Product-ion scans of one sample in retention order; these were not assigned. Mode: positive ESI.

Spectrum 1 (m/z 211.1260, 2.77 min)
High [>20%]: 151.101	193.115
Mid [5-20%]: 95.032	152.104	211.126	165.118
Low [<5%]: 96.052	121.051	194.118	108.041

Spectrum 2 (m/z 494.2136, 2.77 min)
High [>20%]: 476.307	162.001	477.308	185.145	120.054	86.067
Mid [5-20%]: 169.103	169.076	174.067	492.276

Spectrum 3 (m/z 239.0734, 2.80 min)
High [>20%]: 239.073
Mid [5-20%]: 95.057	107.059	121.043	123.065	217.056	221.150	119.062	98.947	127.010

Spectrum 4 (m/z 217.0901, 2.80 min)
High [>20%]: 155.048	111.017	83.019	173.060	113.033
Mid [5-20%]: 127.051	99.015	101.033	217.093	88.996

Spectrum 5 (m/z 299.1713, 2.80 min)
High [>20%]: 261.145	191.136	279.158	297.167	239.073	237.144	233.150
Mid [5-20%]: 299.173	86.068	267.193

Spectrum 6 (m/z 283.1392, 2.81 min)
High [>20%]: 283.139	92.021	108.017	155.990	205.115
Mid [5-20%]: 265.176	233.112	221.146	247.167	265.127

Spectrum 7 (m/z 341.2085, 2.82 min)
High [>20%]: 114.029	339.168	70.033	255.192	158.071	112.061	86.067	229.138	175.100
Mid [5-20%]: 116.046

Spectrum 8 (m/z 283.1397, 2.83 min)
High [>20%]: 283.139	223.163
Mid [5-20%]: 265.177	108.017	247.166	188.089	205.152	265.125	281.169	216.086

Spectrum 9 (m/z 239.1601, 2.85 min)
High [>20%]: 221.148	193.151	96.040	239.159
Mid [5-20%]: 109.050	222.151	95.033
Low [<5%]: 110.055	194.154	122.059

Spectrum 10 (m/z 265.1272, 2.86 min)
High [>20%]: 263.169	265.127
Mid [5-20%]: 262.165	133.065	134.068
Low [<5%]: 105.042	127.008	147.075	146.073	135.072

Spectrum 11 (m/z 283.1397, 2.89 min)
High [>20%]: 283.138
Mid [5-20%]: 70.033	205.116	107.059	133.077	265.133	233.112	112.061	281.170	137.083

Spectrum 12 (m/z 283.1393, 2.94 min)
High [>20%]: 283.138
Mid [5-20%]: 265.129	131.063	223.116	191.087	127.010	133.077	159.096	105.043	91.027

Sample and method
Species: Cortinarius causticus
MS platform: impact HD
Run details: extract: methanol; material: mushroom fruiting body tissue; setting: wild collected, mushroom festival, rural
Data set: Mount Pisgah Mushrooms 2019 Samples
MassIVE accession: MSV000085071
